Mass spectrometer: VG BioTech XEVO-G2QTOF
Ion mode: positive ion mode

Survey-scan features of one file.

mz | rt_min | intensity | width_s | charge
109.100 | 5.69 | 1.2e2 | 4 | -
259.207 | 5.70 | 3.8e2 | 7 | -
139.110 | 5.70 | 2.7e2 | 8 | -
492.256 | 5.70 | 2.3e2 | 6 | -
657.195 | 5.70 | 1.9e2 | 8 | -
191.142 | 5.70 | 1.8e2 | 13 | -
662.254 | 5.70 | 1.7e2 | 5 | -
621.184 | 5.74 | 6.3e2 | 10 | -
639.180 | 5.74 | 5.8e2 | 16 | -
641.190 | 5.74 | 3.2e2 | 8 | -
640.193 | 5.74 | 2.7e2 | 8 | -
600.264 | 5.74 | 1.7e2 | 19 | -
303.236 | 5.74 | 1.3e2 | 9 | -
125.094 | 5.74 | 1.2e2 | 21 | -
207.065 | 5.76 | 3.5e2 | 10 | -
541.226 | 5.76 | 3.4e2 | 9 | -
459.148 | 5.76 | 2.4e2 | 16 | -
190.953 | 5.76 | 1.6e2 | 8 | -
643.387 | 5.79 | 4.1e2 | 10 | -
305.248 | 5.79 | 3.3e2 | 8 | -
209.155 | 5.79 | 2.9e2 | 17 | -
493.174 | 5.79 | 2.4e2 | 26 | -
1234.349 | 5.79 | 2.3e2 | 9 | -
693.235 | 5.79 | 1.8e2 | 12 | -
659.377 | 5.79 | 1.6e2 | 18 | -
465.178 | 5.79 | 1.6e2 | 13 | -
463.309 | 5.79 | 1.3e2 | 14 | -
674.237 | 5.81 | 5.7e2 | 8 | -
465.196 | 5.81 | 3.9e2 | 11 | -
494.194 | 5.81 | 2.1e2 | 11 | -
1255.281 | 5.81 | 2.1e2 | 11 | -
211.134 | 5.81 | 1.7e2 | 13 | -
239.162 | 5.81 | 1.4e2 | 13 | -
748.131 | 5.81 | 1.4e2 | 9 | -
1039.429 | 5.86 | 4.6e2 | 13 | -
591.157 | 5.86 | 3.2e2 | 13 | -
183.139 | 5.86 | 1.4e2 | 15 | -
135.118 | 5.89 | 1.8e2 | 6 | -
565.214 | 5.91 | 4.1e2 | 6 | -
634.290 | 5.91 | 2.6e2 | 18 | -
661.407 | 5.91 | 2.0e2 | 21 | -
153.132 | 5.91 | 1.2e2 | 11 | -
643.379 | 5.93 | 3.8e2 | 7 | -
909.434 | 5.93 | 3.4e2 | 12 | -
692.246 | 5.93 | 3.0e2 | 6 | -
203.179 | 5.93 | 2.3e2 | 11 | -
537.222 | 5.95 | 1.9e2 | 9 | -
632.305 | 5.95 | 1.7e2 | 10 | -
644.253 | 5.99 | 2.5e2 | 5 | -
139.112 | 5.99 | 1.4e2 | 14 | -
269.229 | 6.00 | 4.3e2 | 9 | -
777.369 | 6.00 | 1.5e2 | 4 | -
614.284 | 6.00 | 1.3e2 | 15 | -
449.102 | 6.01 | 4.2e2 | 6 | -
541.262 | 6.01 | 2.1e2 | 12 | -
423.283 | 6.01 | 1.6e2 | 6 | -
543.270 | 6.01 | 1.4e2 | 5 | -
572.256 | 6.02 | 4.6e2 | 5 | -
492.184 | 6.02 | 2.7e2 | 5 | -
164.035 | 6.02 | 1.4e2 | 10 | -
287.236 | 6.03 | 5.0e2 | 10 | -
645.386 | 6.03 | 4.0e2 | 4 | -
634.299 | 6.03 | 3.2e2 | 5 | -
110.020 | 6.03 | 1.9e2 | 11 | -
648.213 | 6.03 | 1.8e2 | 4 | -
249.183 | 6.03 | 1.7e2 | 3 | -
946.501 | 6.03 | 1.3e2 | 4 | -
645.407 | 6.05 | 5.5e2 | 4 | 1
492.163 | 6.05 | 5.5e2 | 4 | -
211.130 | 6.05 | 5.4e2 | 3 | -
158.957 | 6.05 | 4.1e2 | 5 | -
269.233 | 6.05 | 2.5e2 | 4 | -
750.426 | 6.05 | 2.1e2 | 7 | -
912.455 | 6.05 | 1.5e2 | 5 | -
545.215 | 6.06 | 3.9e2 | 5 | -
231.051 | 6.06 | 2.6e2 | 5 | -
355.099 | 6.06 | 2.0e2 | 6 | -
929.474 | 6.06 | 1.9e2 | 4 | -
678.332 | 6.06 | 1.9e2 | 2 | -
295.228 | 6.06 | 1.8e2 | 5 | -
662.161 | 6.06 | 1.6e2 | 5 | -
190.957 | 6.06 | 1.5e2 | 5 | -
606.243 | 6.07 | 1.9e2 | 4 | -
453.260 | 6.07 | 1.5e2 | 4 | -
133.103 | 6.07 | 1.3e2 | 4 | -
527.184 | 6.08 | 4.5e2 | 5 | -
610.161 | 6.08 | 2.6e2 | 4 | -
537.251 | 6.08 | 2.4e2 | 5 | -
547.204 | 6.08 | 2.4e2 | 4 | -
616.300 | 6.08 | 1.9e2 | 2 | -
603.348 | 6.08 | 1.9e2 | 4 | -
581.198 | 6.08 | 1.7e2 | 4 | -
634.278 | 6.08 | 1.6e2 | 4 | -
605.192 | 6.08 | 1.6e2 | 5 | -
526.242 | 6.08 | 1.4e2 | 4 | -
565.170 | 6.08 | 1.3e2 | 4 | -
628.249 | 6.09 | 5.6e2 | 5 | -
628.271 | 6.09 | 4.4e2 | 4 | -
529.203 | 6.09 | 4.2e2 | 6 | -
441.291 | 6.09 | 3.7e2 | 5 | -
527.195 | 6.09 | 2.9e2 | 6 | -
498.232 | 6.09 | 2.3e2 | 5 | -
543.248 | 6.09 | 2.2e2 | 6 | -
188.957 | 6.09 | 1.7e2 | 4 | -
686.200 | 6.09 | 1.2e2 | 3 | -
441.306 | 6.11 | 5.6e2 | 3 | -
557.214 | 6.11 | 4.2e2 | 5 | -
503.211 | 6.11 | 3.2e2 | 6 | -
465.223 | 6.11 | 2.1e2 | 4 | -
640.223 | 6.12 | 6.1e2 | 3 | 1
503.198 | 6.12 | 3.4e2 | 5 | -
661.158 | 6.12 | 3.3e2 | 5 | -
761.169 | 6.12 | 1.9e2 | 5 | -
522.202 | 6.12 | 1.3e2 | 2 | -
557.224 | 6.13 | 3.6e2 | 3 | -
650.308 | 6.13 | 3.4e2 | 3 | -
483.227 | 6.13 | 2.5e2 | 4 | -
592.298 | 6.13 | 1.7e2 | 3 | -
495.205 | 6.13 | 1.6e2 | 5 | -
641.237 | 6.13 | 1.5e2 | 5 | -
520.199 | 6.13 | 1.4e2 | 2 | -
181.120 | 6.13 | 1.3e2 | 7 | -
626.216 | 6.13 | 2.0e2 | 4 | -
498.241 | 6.14 | 4.3e2 | 5 | -
509.165 | 6.14 | 2.3e2 | 5 | -
437.237 | 6.14 | 1.4e2 | 2 | -
634.313 | 6.15 | 5.6e2 | 6 | -
317.216 | 6.15 | 3.5e2 | 3 | -
540.214 | 6.15 | 3.5e2 | 2 | 1
321.242 | 6.15 | 1.5e2 | 2 | -
616.295 | 6.15 | 4.8e2 | 12 | -
595.170 | 6.15 | 1.8e2 | 3 | -
400.358 | 6.16 | 5.4e2 | 3 | -
618.306 | 6.16 | 1.2e2 | 5 | -
449.108 | 6.16 | 4.9e2 | 6 | -
317.208 | 6.16 | 2.7e2 | 4 | -
640.242 | 6.16 | 1.9e2 | 2 | -
184.983 | 6.16 | 1.4e2 | 4 | -
553.189 | 6.17 | 3.4e2 | 3 | -
130.966 | 6.17 | 2.0e2 | 6 | -
415.324 | 6.17 | 1.8e2 | 3 | -
592.308 | 6.17 | 1.5e2 | 3 | -
484.202 | 6.17 | 1.4e2 | 5 | -
515.226 | 6.17 | 3.7e2 | 3 | 1
287.235 | 6.17 | 2.9e2 | 3 | -
532.248 | 6.17 | 2.1e2 | 4 | -
610.172 | 6.17 | 1.9e2 | 3 | -
626.255 | 6.17 | 1.6e2 | 2 | -
186.953 | 6.17 | 1.4e2 | 12 | -
636.285 | 6.17 | 1.3e2 | 1 | -
532.255 | 6.18 | 4.3e2 | 4 | -
560.287 | 6.18 | 4.0e2 | 3 | 1
130.007 | 6.18 | 3.6e2 | 3 | -
617.305 | 6.18 | 1.7e2 | 6 | -
102.013 | 6.18 | 1.4e2 | 4 | -
509.183 | 6.18 | 6.2e2 | 4 | 1
423.293 | 6.18 | 4.2e2 | 3 | -
453.259 | 6.18 | 3.7e2 | 5 | 1
169.122 | 6.18 | 3.1e2 | 1 | -
533.257 | 6.18 | 2.5e2 | 1 | -
130.969 | 6.18 | 1.2e2 | 2 | -
459.313 | 6.19 | 4.4e2 | 3 | -
424.296 | 6.19 | 2.2e2 | 2 | -
442.307 | 6.19 | 2.0e2 | 3 | -
559.223 | 6.19 | 3.2e2 | 6 | -
226.178 | 6.20 | 3.6e2 | 3 | -
467.241 | 6.20 | 2.8e2 | 4 | -
659.322 | 6.20 | 1.6e2 | 3 | -
525.231 | 6.20 | 1.6e2 | 2 | -
441.301 | 6.20 | 5.4e2 | 4 | -
515.232 | 6.20 | 4.8e2 | 5 | -
512.205 | 6.20 | 2.4e2 | 5 | -
110.018 | 6.20 | 2.3e2 | 5 | -
479.206 | 6.20 | 1.9e2 | 6 | -
632.289 | 6.20 | 1.7e2 | 6 | -
650.299 | 6.21 | 6.4e2 | 5 | 1
112.017 | 6.21 | 3.4e2 | 3 | -
687.264 | 6.21 | 3.2e2 | 5 | -
405.282 | 6.21 | 2.9e2 | 1 | -
483.201 | 6.21 | 2.8e2 | 3 | -
493.183 | 6.21 | 2.5e2 | 3 | -
143.039 | 6.21 | 1.9e2 | 7 | -
549.271 | 6.21 | 1.7e2 | 5 | -
481.188 | 6.21 | 6.3e2 | 2 | -
628.265 | 6.21 | 6.0e2 | 3 | -
689.271 | 6.21 | 5.0e2 | 1 | -
453.268 | 6.21 | 4.0e2 | 4 | -
269.223 | 6.21 | 2.9e2 | 6 | -
640.169 | 6.21 | 2.8e2 | 3 | -
512.193 | 6.21 | 2.5e2 | 3 | -
624.188 | 6.21 | 2.5e2 | 2 | -
153.127 | 6.21 | 2.2e2 | 17 | -
689.344 | 6.21 | 1.9e2 | 2 | -
629.253 | 6.21 | 1.4e2 | 5 | -
513.212 | 6.21 | 1.4e2 | 3 | -
620.319 | 6.22 | 3.1e2 | 4 | -
493.203 | 6.22 | 1.4e2 | 5 | -
542.218 | 6.23 | 3.4e2 | 7 | -
449.096 | 6.23 | 1.5e2 | 4 | -
691.231 | 6.23 | 3.9e2 | 2 | -
400.363 | 6.23 | 2.2e2 | 7 | -
521.190 | 6.23 | 1.2e2 | 2 | -
717.280 | 6.24 | 1.5e2 | 4 | -
523.191 | 6.24 | 1.4e2 | 4 | -
539.211 | 6.24 | 1.2e2 | 6 | -
691.271 | 6.24 | 2.5e2 | 5 | -
1350.434 | 6.24 | 2.3e2 | 3 | -
164.037 | 6.24 | 2.0e2 | 5 | -
712.196 | 6.27 | 5.7e2 | 4 | -
163.040 | 6.27 | 4.6e2 | 4 | -
386.087 | 6.27 | 3.2e2 | 3 | 2
385.088 | 6.27 | 3.0e2 | 4 | -
698.178 | 6.27 | 2.6e2 | 3 | -
143.037 | 6.27 | 2.2e2 | 4 | -
90.504 | 6.27 | 1.6e2 | 14 | -
217.194 | 6.27 | 1.5e2 | 4 | -
102.034 | 6.27 | 1.3e2 | 5 | -
648.274 | 6.27 | 1.2e2 | 4 | -
369.116 | 6.28 | 4.3e2 | 4 | -
386.097 | 6.28 | 2.2e2 | 5 | -
169.125 | 6.28 | 1.5e2 | 9 | -
498.232 | 6.28 | 1.5e2 | 3 | -
678.220 | 6.28 | 1.4e2 | 4 | -
719.282 | 6.28 | 3.7e2 | 4 | -
133.101 | 6.28 | 1.9e2 | 4 | -
616.293 | 6.29 | 4.0e2 | 9 | 1
594.265 | 6.29 | 2.9e2 | 3 | -
646.268 | 6.29 | 2.0e2 | 6 | -
616.307 | 6.30 | 3.6e2 | 6 | -
634.287 | 6.30 | 2.5e2 | 8 | -
616.280 | 6.30 | 1.7e2 | 4 | -
424.286 | 6.30 | 1.4e2 | 5 | -
816.413 | 6.30 | 1.4e2 | 5 | -
618.305 | 6.30 | 2.6e2 | 6 | -
182.959 | 6.30 | 1.2e2 | 5 | -
745.310 | 6.31 | 2.3e2 | 3 | -
481.232 | 6.31 | 1.9e2 | 2 | -
671.345 | 6.31 | 1.8e2 | 4 | -
724.394 | 6.31 | 1.7e2 | 3 | -
537.213 | 6.32 | 3.7e2 | 4 | -
177.054 | 6.32 | 1.2e2 | 3 | -
618.328 | 6.33 | 1.6e2 | 4 | -
570.239 | 6.33 | 1.6e2 | 3 | -
648.226 | 6.33 | 1.3e2 | 3 | -
459.313 | 6.34 | 2.3e2 | 11 | -
602.270 | 6.34 | 1.6e2 | 5 | -
619.301 | 6.34 | 1.3e2 | 5 | -
545.228 | 6.35 | 6.1e2 | 3 | -
634.311 | 6.35 | 4.8e2 | 10 | -
566.158 | 6.35 | 2.8e2 | 4 | -
527.189 | 6.35 | 2.1e2 | 3 | -
111.522 | 6.35 | 1.5e2 | 7 | -
570.221 | 6.36 | 1.9e2 | 1 | -
609.173 | 6.36 | 1.5e2 | 2 | -
209.155 | 6.36 | 1.3e2 | 13 | -
111.519 | 6.37 | 1.6e2 | 4 | -
594.237 | 6.37 | 1.5e2 | 2 | -
209.150 | 6.37 | 1.4e2 | 2 | -
674.205 | 6.37 | 1.3e2 | 2 | -
707.377 | 6.37 | 3.0e2 | 3 | -
602.284 | 6.37 | 1.5e2 | 2 | -
652.258 | 6.38 | 4.3e2 | 4 | -
453.269 | 6.38 | 2.1e2 | 6 | -
635.314 | 6.38 | 1.8e2 | 12 | -
301.222 | 6.38 | 1.3e2 | 4 | -
449.109 | 6.39 | 3.6e2 | 14 | -
473.178 | 6.39 | 2.1e2 | 3 | -
158.002 | 6.39 | 5.8e2 | 24 | -
153.125 | 6.39 | 2.5e2 | 7 | -
295.232 | 6.39 | 2.0e2 | 6 | -
544.293 | 6.40 | 6.3e2 | 4 | -
499.235 | 6.40 | 4.2e2 | 6 | -
483.196 | 6.40 | 2.9e2 | 3 | -
653.259 | 6.40 | 2.1e2 | 4 | -
186.983 | 6.40 | 1.3e2 | 8 | -
355.101 | 6.40 | 1.2e2 | 5 | -
521.197 | 6.42 | 3.1e2 | 4 | -
609.161 | 6.42 | 2.6e2 | 4 | -
177.051 | 6.42 | 1.4e2 | 4 | -
648.198 | 6.42 | 1.3e2 | 4 | -
127.040 | 6.42 | 1.3e2 | 5 | -
710.260 | 6.43 | 5.8e2 | 5 | -
130.965 | 6.43 | 1.9e2 | 8 | -
171.138 | 6.43 | 1.6e2 | 6 | -
184.984 | 6.43 | 1.5e2 | 4 | -
711.255 | 6.44 | 5.8e2 | 4 | -
276.623 | 6.44 | 5.3e2 | 4 | -
125.060 | 6.44 | 4.3e2 | 2 | -
224.166 | 6.44 | 2.3e2 | 4 | -
580.317 | 6.44 | 1.7e2 | 4 | -
169.974 | 6.44 | 1.4e2 | 6 | -
122.027 | 6.44 | 1.3e2 | 3 | -
673.281 | 6.45 | 6.0e2 | 5 | -
465.234 | 6.45 | 4.5e2 | 3 | -
515.229 | 6.45 | 3.3e2 | 2 | -
616.296 | 6.45 | 3.2e2 | 6 | 1
742.384 | 6.45 | 2.8e2 | 6 | -
467.241 | 6.45 | 1.5e2 | 5 | -
431.315 | 6.45 | 1.4e2 | 6 | -
153.127 | 6.46 | 3.6e2 | 7 | -
102.013 | 6.46 | 1.4e2 | 5 | -
457.185 | 6.46 | 1.4e2 | 3 | -
625.251 | 6.47 | 5.7e2 | 2 | -
517.232 | 6.47 | 3.5e2 | 5 | -
537.240 | 6.47 | 3.0e2 | 3 | -
648.213 | 6.47 | 2.2e2 | 4 | -
449.099 | 6.47 | 2.0e2 | 5 | -
169.085 | 6.47 | 1.9e2 | 4 | -
184.988 | 6.47 | 1.7e2 | 3 | -
203.180 | 6.48 | 2.8e2 | 4 | -
536.216 | 6.48 | 2.6e2 | 4 | -
517.215 | 6.48 | 2.6e2 | 3 | -
709.379 | 6.48 | 2.5e2 | 3 | -
443.316 | 6.48 | 2.5e2 | 4 | -
407.301 | 6.48 | 1.6e2 | 3 | -
583.259 | 6.49 | 1.8e2 | 4 | -
618.305 | 6.50 | 2.1e2 | 3 | -
481.215 | 6.51 | 1.8e2 | 1 | -
425.303 | 6.51 | 1.8e2 | 1 | -
186.978 | 6.51 | 1.7e2 | 3 | -
182.965 | 6.51 | 1.4e2 | 3 | -
147.115 | 6.51 | 1.4e2 | 12 | -
541.242 | 6.51 | 3.7e2 | 2 | -
443.331 | 6.51 | 1.4e2 | 3 | -
465.247 | 6.51 | 1.2e2 | 2 | -
566.223 | 6.52 | 2.6e2 | 4 | -
128.950 | 6.52 | 2.2e2 | 1 | -
497.235 | 6.52 | 1.2e2 | 2 | -
188.957 | 6.52 | 2.3e2 | 3 | -
186.956 | 6.52 | 1.7e2 | 2 | -
579.179 | 6.52 | 1.4e2 | 2 | -
163.038 | 6.53 | 6.4e2 | 7 | -
581.217 | 6.53 | 2.1e2 | 2 | -
523.211 | 6.53 | 2.0e2 | 3 | -
127.037 | 6.53 | 2.0e2 | 2 | -
619.309 | 6.53 | 1.6e2 | 1 | -
359.245 | 6.53 | 1.3e2 | 2 | -
618.319 | 6.53 | 6.3e2 | 2 | -
293.211 | 6.53 | 1.8e2 | 2 | -
560.264 | 6.53 | 1.6e2 | 1 | -
531.211 | 6.53 | 1.5e2 | 3 | -
594.249 | 6.53 | 1.4e2 | 1 | -
303.235 | 6.53 | 1.2e2 | 2 | -
109.101 | 6.53 | 1.2e2 | 2 | -
558.247 | 6.53 | 2.2e2 | 2 | -
523.224 | 6.53 | 2.1e2 | 1 | -
147.932 | 6.53 | 2.0e2 | 3 | -
149.931 | 6.53 | 1.8e2 | 11 | -
143.037 | 6.53 | 1.7e2 | 2 | -
169.977 | 6.53 | 1.7e2 | 11 | -
838.453 | 6.53 | 1.7e2 | 3 | -
663.419 | 6.53 | 1.5e2 | 2 | -
135.118 | 6.53 | 1.3e2 | 4 | -
431.326 | 6.53 | 1.2e2 | 3 | -
355.103 | 6.53 | 2.0e2 | 5 | -
449.106 | 6.54 | 6.1e2 | 2 | -
565.198 | 6.54 | 3.7e2 | 1 | -
182.959 | 6.54 | 1.7e2 | 1 | -
648.217 | 6.54 | 1.7e2 | 5 | -
621.322 | 6.54 | 2.8e2 | 1 | -
618.299 | 6.54 | 2.5e2 | 1 | -
648.207 | 6.54 | 1.8e2 | 3 | -
253.177 | 6.54 | 1.7e2 | 2 | -
649.218 | 6.54 | 1.5e2 | 3 | -
632.290 | 6.54 | 1.4e2 | 2 | -
425.303 | 6.54 | 1.4e2 | 1 | -
450.334 | 6.54 | 1.3e2 | 5 | -
623.209 | 6.54 | 2.8e2 | 3 | 1
621.346 | 6.54 | 2.6e2 | 3 | -
224.166 | 6.54 | 2.4e2 | 3 | -
277.216 | 6.54 | 2.2e2 | 2 | -
625.174 | 6.54 | 1.2e2 | 4 | -
130.007 | 6.55 | 3.6e2 | 3 | -
449.109 | 6.55 | 5.0e2 | 11 | 1
110.020 | 6.55 | 2.6e2 | 5 | -
623.185 | 6.55 | 2.8e2 | 5 | -
431.311 | 6.55 | 2.4e2 | 3 | -
483.199 | 6.55 | 1.8e2 | 3 | -
111.520 | 6.55 | 1.8e2 | 4 | -
102.034 | 6.55 | 1.5e2 | 3 | -
102.013 | 6.55 | 1.3e2 | 13 | -
295.223 | 6.58 | 1.6e2 | 8 | -
707.363 | 6.59 | 2.4e2 | 4 | -
525.180 | 6.59 | 1.3e2 | 6 | -
171.149 | 6.59 | 1.2e2 | 11 | -
130.967 | 6.60 | 2.4e2 | 5 | -
565.141 | 6.61 | 5.4e2 | 6 | -
1022.409 | 6.61 | 5.3e2 | 6 | -
334.082 | 6.61 | 4.3e2 | 6 | -
431.189 | 6.61 | 3.6e2 | 6 | -
1038.419 | 6.61 | 3.3e2 | 5 | -
619.321 | 6.61 | 2.5e2 | 3 | -
148.058 | 6.61 | 2.0e2 | 6 | -
538.667 | 6.61 | 1.9e2 | 5 | -
303.575 | 6.61 | 1.8e2 | 5 | -
143.036 | 6.61 | 1.7e2 | 8 | -
544.222 | 6.63 | 6.2e2 | 5 | -
316.109 | 6.63 | 4.8e2 | 5 | -
566.144 | 6.63 | 3.4e2 | 5 | -
595.264 | 6.63 | 3.4e2 | 4 | -
